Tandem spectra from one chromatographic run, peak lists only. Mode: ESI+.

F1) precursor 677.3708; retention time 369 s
{"m_z": [104.111, 196.047, 208.039, 217.101, 270.085, 286.986, 309.126, 326.119, 334.972, 335.114, 337.254, 354.034, 369.955, 411.672, 414.216, 435.130, 437.210, 462.786, 483.368, 489.158, 515.316, 516.322, 517.238, 519.279, 617.265, 624.064, 675.400, 677.369],
 "height": [15, 12, 10, 10, 10, 11, 11, 20, 10, 11, 12, 11, 10, 10, 10, 10, 9, 11, 10, 11, 13, 10, 10, 10, 19, 14, 14, 100]}

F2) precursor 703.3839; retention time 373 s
{"m_z": [135.114, 173.025, 249.040, 282.281, 313.270, 335.107, 353.271, 360.181, 362.166, 364.974, 369.179, 393.104, 397.174, 399.264, 400.107, 433.821, 475.716, 498.665, 504.242, 530.086, 541.331, 542.337, 542.415, 567.365, 638.592, 644.012, 701.380, 703.386],
 "height": [3, 3, 3, 3, 3, 3, 3, 8, 3, 3, 3, 3, 3, 3, 3, 3, 3, 3, 3, 3, 10, 4, 3, 3, 3, 6, 4, 100]}

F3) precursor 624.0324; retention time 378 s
{"m_z": [477.988, 540.006, 558.015, 622.029],
 "height": [4, 14, 5, 100]}

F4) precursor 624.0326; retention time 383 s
{"m_z": [477.988, 540.005, 622.029],
 "height": [4, 12, 100]}

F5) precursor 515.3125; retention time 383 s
{"m_z": [90.041, 102.926, 104.107, 117.074, 146.981, 164.989, 177.157, 184.074, 214.989, 241.112, 301.086, 304.919, 310.323, 313.272, 336.160, 341.145, 346.013, 363.162, 364.754, 417.057, 419.179, 449.193, 457.116, 459.247, 460.247, 462.232, 478.325, 500.318],
 "height": [5, 5, 28, 5, 18, 5, 5, 12, 5, 5, 5, 5, 5, 30, 5, 6, 4, 5, 5, 5, 5, 7, 5, 100, 15, 5, 10, 5]}

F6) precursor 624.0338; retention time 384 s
{"m_z": [477.988, 540.005, 558.015, 622.029],
 "height": [6, 13, 4, 100]}

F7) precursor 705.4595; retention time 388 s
{"m_z": [104.106, 109.104, 253.115, 269.108, 308.725, 317.174, 319.220, 335.189, 336.186, 338.203, 353.081, 353.198, 354.069, 354.200, 371.207, 379.213, 392.092, 393.263, 407.185, 408.181, 409.226, 413.258, 459.251, 512.754, 622.036, 703.385, 703.569, 705.451],
 "height": [10, 11, 12, 15, 11, 14, 11, 56, 12, 12, 11, 100, 14, 36, 28, 16, 13, 24, 14, 25, 20, 16, 11, 12, 11, 93, 11, 43]}

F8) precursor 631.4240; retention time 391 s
{"m_z": [111.123, 142.072, 149.136, 163.995, 200.984, 228.106, 243.215, 253.087, 261.212, 278.115, 295.110, 313.282, 317.179, 318.181, 333.157, 335.189, 336.190, 336.236, 337.192, 337.246, 351.681, 353.200, 353.284, 354.201, 359.150, 390.994, 456.135, 565.137],
 "height": [11, 9, 10, 10, 10, 9, 8, 8, 9, 9, 8, 10, 72, 15, 12, 100, 25, 9, 16, 17, 8, 97, 8, 16, 9, 9, 9, 8]}

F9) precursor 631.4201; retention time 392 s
{"m_z": [107.085, 109.100, 177.038, 177.162, 207.991, 210.965, 220.143, 258.987, 261.223, 282.070, 291.105, 317.181, 318.176, 320.212, 321.123, 330.101, 331.202, 334.162, 335.186, 337.102, 337.192, 341.204, 353.202, 354.201, 457.180, 479.143, 507.148, 550.239],
 "height": [11, 11, 12, 11, 12, 11, 11, 13, 21, 13, 14, 36, 14, 12, 14, 12, 12, 11, 100, 13, 13, 18, 59, 26, 11, 11, 11, 11]}

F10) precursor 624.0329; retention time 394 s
{"m_z": [477.989, 540.005, 558.016, 622.029],
 "height": [5, 14, 4, 100]}

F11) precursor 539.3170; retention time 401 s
{"m_z": [104.109, 153.998, 181.057, 184.077, 185.034, 185.067, 201.055, 224.110, 236.043, 252.939, 282.231, 290.156, 295.124, 300.979, 321.658, 327.150, 334.144, 339.301, 369.133, 376.140, 394.066, 402.197, 409.010, 437.244, 459.116, 482.258, 504.278, 539.318],
 "height": [11, 11, 11, 13, 12, 11, 12, 10, 11, 11, 14, 10, 12, 12, 12, 10, 10, 14, 15, 12, 12, 10, 11, 11, 14, 10, 14, 100]}

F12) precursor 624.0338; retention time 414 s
{"m_z": [477.987, 540.005, 558.014, 622.029],
 "height": [6, 11, 4, 100]}

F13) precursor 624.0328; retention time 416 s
{"m_z": [477.989, 540.005, 622.029],
 "height": [5, 13, 100]}

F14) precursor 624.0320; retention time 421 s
{"m_z": [477.989, 540.005, 558.015, 622.029],
 "height": [5, 14, 5, 100]}

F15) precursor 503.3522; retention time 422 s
{"m_z": [109.102, 112.964, 114.038, 138.071, 176.991, 195.000, 205.069, 208.042, 208.938, 209.968, 211.107, 219.173, 228.906, 230.895, 232.883, 251.979, 295.189, 301.911, 321.205, 329.224, 333.185, 348.854, 355.224, 391.176, 427.206, 432.746, 441.293, 503.353],
 "height": [10, 10, 9, 10, 10, 21, 12, 11, 13, 9, 9, 14, 9, 10, 9, 11, 9, 9, 11, 9, 9, 9, 10, 9, 9, 10, 11, 100]}

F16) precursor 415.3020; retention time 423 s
{"m_z": [107.091, 116.051, 119.083, 121.102, 128.066, 133.099, 147.113, 161.174, 163.029, 176.988, 215.044, 216.019, 233.934, 237.027, 245.225, 256.925, 263.130, 280.261, 281.267, 313.226, 314.053, 327.180, 331.234, 337.201, 349.222, 357.134, 387.767, 415.303],
 "height": [11, 12, 19, 12, 15, 11, 13, 12, 13, 10, 11, 11, 11, 14, 10, 17, 11, 17, 11, 10, 12, 11, 21, 17, 10, 10, 11, 100]}

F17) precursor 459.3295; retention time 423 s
{"m_z": [123.998, 131.082, 152.964, 159.957, 162.915, 170.003, 180.181, 196.989, 204.079, 231.036, 231.096, 236.006, 238.032, 244.982, 271.106, 299.066, 326.166, 330.069, 330.842, 333.287, 337.206, 355.210, 361.219, 382.217, 389.161, 391.148, 401.261, 459.329],
 "height": [11, 9, 11, 9, 10, 9, 9, 10, 10, 9, 10, 12, 11, 10, 9, 10, 11, 11, 9, 9, 10, 18, 9, 9, 9, 9, 11, 100]}

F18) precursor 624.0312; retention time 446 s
{"m_z": [477.988, 540.006, 558.016, 622.029],
 "height": [7, 13, 4, 100]}

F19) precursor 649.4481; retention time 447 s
{"m_z": [59.952, 127.985, 166.091, 173.033, 225.096, 236.733, 238.068, 267.066, 293.740, 316.375, 319.220, 321.145, 334.151, 341.239, 348.242, 351.161, 351.202, 352.162, 353.163, 353.201, 353.245, 354.285, 369.171, 370.173, 383.045, 435.235, 519.202, 649.448],
 "height": [14, 13, 14, 12, 16, 13, 12, 22, 16, 13, 29, 19, 19, 17, 14, 100, 19, 36, 12, 47, 12, 13, 20, 14, 12, 15, 13, 84]}

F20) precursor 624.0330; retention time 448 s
{"m_z": [477.989, 540.005, 558.016, 622.029],
 "height": [5, 14, 4, 100]}

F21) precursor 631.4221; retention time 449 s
{"m_z": [104.103, 144.091, 189.017, 213.079, 232.026, 235.101, 247.090, 251.096, 259.084, 261.039, 266.998, 278.148, 291.226, 301.138, 319.221, 333.151, 335.132, 335.189, 336.134, 336.191, 353.199, 354.202, 355.127, 359.150, 371.212, 406.710, 487.291, 631.416],
 "height": [8, 8, 8, 14, 7, 8, 11, 19, 8, 9, 7, 8, 8, 9, 18, 7, 11, 68, 7, 16, 100, 14, 9, 7, 10, 8, 8, 14]}

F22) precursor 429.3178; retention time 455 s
{"m_z": [97.866, 126.054, 137.099, 143.088, 147.108, 151.013, 164.930, 172.881, 174.141, 175.110, 182.969, 184.070, 191.179, 209.021, 269.994, 301.103, 317.178, 319.182, 327.233, 335.185, 339.212, 352.170, 353.198, 393.215, 395.188, 416.027, 427.227, 429.316],
 "height": [6, 6, 6, 7, 7, 6, 8, 7, 6, 6, 6, 6, 6, 6, 6, 7, 18, 6, 6, 16, 9, 6, 9, 6, 6, 6, 6, 100]}

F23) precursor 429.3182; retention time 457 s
{"m_z": [112.990, 176.969, 184.079, 191.034, 211.041, 224.066, 229.014, 257.107, 271.211, 276.917, 292.797, 296.122, 297.273, 317.176, 324.327, 335.160, 335.190, 337.798, 339.166, 339.195, 345.148, 353.216, 355.193, 372.223, 385.188, 400.879, 409.377, 429.318],
 "height": [10, 10, 8, 10, 9, 10, 8, 8, 9, 9, 10, 9, 8, 21, 15, 8, 8, 8, 8, 9, 9, 8, 11, 9, 8, 8, 9, 100]}

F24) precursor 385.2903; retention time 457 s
{"m_z": [109.098, 112.965, 133.068, 133.986, 151.017, 183.004, 192.890, 217.103, 223.266, 230.840, 231.040, 235.045, 235.082, 239.100, 265.998, 276.070, 277.251, 280.238, 281.097, 284.144, 299.106, 325.706, 327.230, 329.138, 331.213, 333.236, 361.010, 385.291],
 "height": [10, 10, 12, 14, 12, 14, 10, 10, 11, 12, 13, 11, 11, 11, 13, 13, 11, 14, 11, 13, 11, 12, 12, 10, 12, 10, 12, 100]}

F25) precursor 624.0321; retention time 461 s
{"m_z": [477.989, 540.005, 558.015, 622.029],
 "height": [5, 15, 5, 100]}

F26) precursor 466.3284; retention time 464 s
{"m_z": [98.988, 155.009, 183.036, 294.315, 295.319, 312.325, 313.326, 393.294, 448.314, 463.290, 466.327],
 "height": [9, 8, 5, 100, 34, 24, 6, 5, 12, 5, 17]}

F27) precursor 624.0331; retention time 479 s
{"m_z": [477.988, 540.006, 558.014, 622.029],
 "height": [6, 16, 5, 100]}

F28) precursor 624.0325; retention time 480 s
{"m_z": [393.969, 475.992, 477.988, 540.004, 558.015, 622.029],
 "height": [4, 4, 7, 14, 5, 100]}

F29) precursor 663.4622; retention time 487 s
{"m_z": [121.096, 131.023, 155.012, 187.084, 189.072, 252.951, 269.123, 276.229, 289.869, 298.206, 308.847, 327.230, 333.238, 335.122, 337.203, 341.223, 349.005, 353.268, 355.215, 391.880, 407.191, 418.825, 429.226, 451.000, 517.320, 602.026, 615.045, 663.463],
 "height": [6, 6, 6, 5, 6, 5, 5, 5, 5, 5, 6, 8, 6, 5, 5, 5, 5, 5, 7, 5, 5, 6, 5, 5, 6, 8, 5, 100]}

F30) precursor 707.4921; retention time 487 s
{"m_z": [127.087, 130.062, 133.079, 165.094, 220.928, 222.139, 292.980, 306.793, 327.237, 339.272, 357.931, 390.154, 398.887, 403.270, 409.099, 438.875, 452.876, 455.193, 479.151, 488.913, 501.123, 502.138, 576.173, 625.102, 644.014, 654.803, 705.895, 707.492],
 "height": [8, 7, 8, 9, 7, 8, 7, 9, 7, 7, 7, 8, 10, 10, 7, 7, 7, 8, 8, 7, 8, 12, 9, 9, 8, 10, 7, 100]}

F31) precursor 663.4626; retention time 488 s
{"m_z": [183.061, 213.081, 235.088, 267.202, 268.181, 276.021, 295.230, 308.296, 321.205, 324.917, 337.174, 340.298, 341.318, 343.220, 344.215, 354.004, 355.228, 355.273, 356.222, 365.133, 380.164, 445.277, 462.914, 511.203, 525.112, 622.028, 640.020, 663.462],
 "height": [4, 3, 4, 4, 5, 3, 4, 4, 4, 4, 3, 4, 4, 11, 5, 3, 9, 5, 4, 4, 4, 4, 4, 4, 3, 5, 3, 100]}

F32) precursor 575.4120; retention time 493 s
{"m_z": [141.053, 150.940, 168.103, 204.096, 207.017, 262.805, 272.062, 274.978, 284.161, 302.153, 313.015, 337.205, 339.313, 360.017, 363.954, 379.018, 401.926, 407.469, 417.157, 438.488, 455.473, 468.095, 472.268, 491.109, 492.140, 507.023, 534.206, 575.411],
 "height": [3, 3, 3, 3, 3, 3, 3, 3, 3, 3, 3, 3, 3, 2, 3, 3, 3, 3, 2, 3, 3, 3, 3, 3, 3, 3, 3, 100]}

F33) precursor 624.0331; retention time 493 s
{"m_z": [477.988, 540.006, 558.018, 622.030],
 "height": [5, 12, 4, 100]}

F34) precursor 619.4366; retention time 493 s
{"m_z": [245.937, 247.930, 267.940, 269.937, 289.945, 290.925, 291.937, 309.948, 321.238, 329.958, 331.955, 333.948, 351.961, 391.969, 393.970, 395.965, 413.973, 415.971, 455.987, 456.990, 457.984, 475.991, 477.989, 478.986, 540.005, 541.011, 558.015, 619.438],
 "height": [6, 6, 5, 5, 8, 7, 8, 7, 10, 7, 17, 5, 9, 7, 31, 8, 21, 14, 22, 5, 5, 30, 45, 7, 100, 9, 35, 24]}

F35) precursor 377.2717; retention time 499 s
{"m_z": [47.963, 103.024, 105.072, 107.090, 109.104, 112.026, 117.912, 121.067, 131.003, 132.010, 133.007, 141.003, 143.976, 149.015, 161.138, 169.896, 187.002, 193.157, 197.118, 223.052, 244.183, 283.204, 302.181, 319.198, 335.214, 337.210, 338.211, 377.271],
 "height": [6, 5, 4, 5, 5, 4, 5, 4, 12, 6, 5, 4, 4, 4, 4, 4, 4, 4, 4, 6, 4, 4, 5, 10, 4, 6, 14, 100]}

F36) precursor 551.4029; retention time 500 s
{"m_z": [95.090, 109.105, 112.030, 123.120, 131.003, 135.115, 147.116, 149.014, 153.008, 197.121, 206.127, 215.133, 223.051, 243.146, 263.238, 264.239, 319.197, 320.202, 337.207, 338.210, 374.261, 374.763, 374.811, 375.264, 377.274, 393.237, 394.236, 411.245],
 "height": [6, 12, 27, 7, 56, 7, 8, 25, 5, 45, 37, 7, 13, 38, 12, 10, 30, 8, 51, 19, 100, 41, 5, 16, 6, 13, 5, 5]}

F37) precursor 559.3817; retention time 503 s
{"m_z": [104.107, 107.084, 109.098, 135.113, 150.135, 161.132, 184.073, 185.026, 197.068, 229.037, 241.023, 243.024, 245.223, 263.235, 331.160, 333.154, 333.248, 334.151, 335.167, 336.169, 337.174, 337.206, 337.276, 338.275, 351.168, 383.200, 383.240, 409.201],
 "height": [8, 8, 9, 7, 7, 12, 10, 10, 7, 8, 9, 7, 7, 29, 9, 14, 7, 8, 100, 18, 8, 7, 10, 7, 7, 7, 8, 13]}

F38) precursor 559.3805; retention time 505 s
{"m_z": [95.086, 96.090, 123.119, 135.114, 147.114, 175.154, 178.124, 184.074, 239.019, 241.020, 245.225, 246.228, 263.236, 264.246, 315.090, 329.116, 331.136, 333.150, 333.177, 334.161, 335.165, 336.169, 337.271, 353.178, 409.198, 410.209, 412.281, 413.204],
 "height": [15, 10, 8, 11, 12, 7, 8, 14, 7, 9, 20, 9, 15, 11, 9, 7, 7, 9, 10, 12, 100, 27, 17, 26, 23, 9, 7, 8]}

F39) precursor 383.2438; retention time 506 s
{"m_z": [109.101, 151.989, 159.009, 164.995, 167.037, 168.005, 187.011, 189.006, 193.042, 215.049, 229.061, 237.055, 239.073, 243.012, 245.231, 250.064, 255.062, 257.030, 263.237, 283.111, 313.084, 331.137, 333.150, 335.165, 336.163, 337.274, 351.163, 353.170],
 "height": [26, 15, 14, 18, 18, 16, 17, 16, 15, 17, 15, 18, 15, 18, 18, 14, 16, 18, 21, 23, 15, 30, 22, 100, 28, 26, 24, 25]}

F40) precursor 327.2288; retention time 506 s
{"m_z": [90.951, 95.082, 112.992, 123.046, 135.081, 135.118, 145.109, 149.133, 151.148, 161.098, 164.066, 165.130, 170.107, 172.114, 189.124, 202.883, 212.073, 221.082, 239.113, 247.246, 256.263, 258.255, 265.269, 269.142, 275.156, 285.275, 292.202, 327.227],
 "height": [10, 10, 9, 12, 10, 9, 13, 10, 12, 9, 11, 9, 8, 8, 9, 9, 8, 9, 9, 9, 8, 14, 10, 12, 8, 9, 8, 100]}

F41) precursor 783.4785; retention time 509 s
{"m_z": [147.043, 147.110, 158.959, 199.103, 261.163, 319.055, 319.193, 320.198, 323.234, 335.164, 337.202, 337.260, 337.274, 338.208, 339.215, 339.241, 355.209, 393.228, 394.228, 410.215, 418.294, 425.304, 429.204, 430.219, 431.211, 431.245, 432.202, 433.153],
 "height": [7, 8, 8, 7, 8, 7, 42, 14, 7, 8, 100, 10, 11, 9, 9, 7, 23, 80, 13, 7, 9, 10, 23, 13, 18, 8, 9, 7]}

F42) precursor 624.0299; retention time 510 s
{"m_z": [477.986, 540.002, 558.012, 622.025],
 "height": [6, 14, 4, 100]}

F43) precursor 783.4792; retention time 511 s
{"m_z": [169.075, 245.222, 257.137, 276.105, 319.192, 319.227, 320.191, 335.162, 337.203, 337.267, 337.311, 338.205, 339.207, 343.229, 355.214, 377.264, 380.173, 387.702, 393.227, 394.241, 399.171, 409.205, 426.313, 429.199, 430.209, 449.193, 504.249, 587.866],
 "height": [9, 9, 9, 15, 82, 15, 19, 16, 100, 9, 11, 26, 9, 10, 12, 11, 10, 9, 72, 23, 9, 9, 9, 29, 19, 10, 10, 11]}

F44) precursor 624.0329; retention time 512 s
{"m_z": [477.987, 540.005, 622.029],
 "height": [5, 15, 100]}

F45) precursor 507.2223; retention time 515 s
{"m_z": [94.076, 121.100, 125.003, 134.069, 137.131, 184.950, 184.970, 191.124, 201.162, 215.025, 225.067, 243.209, 274.929, 319.194, 320.196, 321.234, 333.164, 336.167, 337.152, 337.202, 338.208, 338.273, 355.214, 386.168, 391.252, 429.300, 435.981, 477.990],
 "height": [12, 13, 15, 14, 14, 13, 12, 11, 13, 12, 11, 12, 11, 62, 32, 11, 14, 12, 14, 100, 25, 13, 27, 12, 11, 12, 13, 12]}

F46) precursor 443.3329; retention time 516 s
{"m_z": [79.936, 133.102, 134.929, 137.986, 152.942, 157.080, 163.128, 164.982, 168.121, 173.792, 182.948, 184.948, 188.960, 189.035, 225.066, 237.055, 243.066, 251.313, 300.682, 321.908, 329.242, 331.135, 335.167, 337.266, 341.190, 351.157, 354.229, 443.334],
 "height": [10, 11, 9, 12, 9, 10, 10, 10, 10, 9, 38, 10, 13, 12, 10, 9, 9, 9, 11, 10, 10, 9, 19, 15, 10, 9, 9, 100]}

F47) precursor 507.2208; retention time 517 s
{"m_z": [131.000, 162.140, 170.984, 174.136, 181.962, 182.948, 189.033, 194.996, 227.917, 248.022, 255.938, 297.095, 300.173, 301.220, 309.193, 319.194, 320.206, 335.170, 337.079, 337.203, 338.206, 339.258, 355.213, 356.216, 371.969, 393.225, 421.307, 500.687],
 "height": [11, 10, 13, 11, 11, 20, 11, 11, 10, 11, 9, 11, 10, 10, 10, 90, 20, 10, 9, 100, 54, 10, 29, 15, 9, 22, 12, 11]}

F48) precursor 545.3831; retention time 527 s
{"m_z": [177.053, 222.996, 269.152, 278.046, 279.127, 297.170, 301.141, 301.210, 309.830, 309.938, 317.179, 318.179, 319.040, 325.057, 329.199, 335.189, 335.959, 336.186, 338.215, 340.221, 347.064, 356.053, 385.781, 398.796, 401.265, 449.271, 455.995, 474.196],
 "height": [9, 9, 8, 9, 10, 8, 8, 9, 8, 9, 100, 32, 9, 8, 9, 70, 8, 13, 10, 10, 9, 10, 8, 10, 8, 9, 8, 8]}

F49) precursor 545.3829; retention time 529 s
{"m_z": [136.079, 174.960, 187.150, 211.067, 229.209, 255.096, 269.022, 274.181, 275.140, 277.108, 279.147, 291.832, 294.190, 297.695, 301.238, 317.180, 318.180, 328.898, 335.189, 336.180, 337.196, 350.858, 353.212, 375.134, 405.373, 448.290, 466.793, 494.003],
 "height": [10, 8, 8, 9, 9, 9, 9, 9, 9, 8, 11, 8, 11, 9, 14, 100, 17, 9, 63, 16, 8, 8, 11, 8, 9, 9, 9, 9]}

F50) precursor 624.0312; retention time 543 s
{"m_z": [477.987, 540.005, 558.016, 622.029],
 "height": [6, 14, 5, 100]}

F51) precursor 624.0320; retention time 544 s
{"m_z": [475.993, 477.989, 540.006, 558.015, 622.029],
 "height": [5, 6, 13, 4, 100]}

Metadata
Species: Homo sapiens
Instrument: maXis
Preparation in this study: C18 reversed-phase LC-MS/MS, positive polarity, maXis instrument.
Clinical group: inflammatory bowel disease
Method: C18 LC-MS/MS, positive mode, maXis
Material: stool
Project: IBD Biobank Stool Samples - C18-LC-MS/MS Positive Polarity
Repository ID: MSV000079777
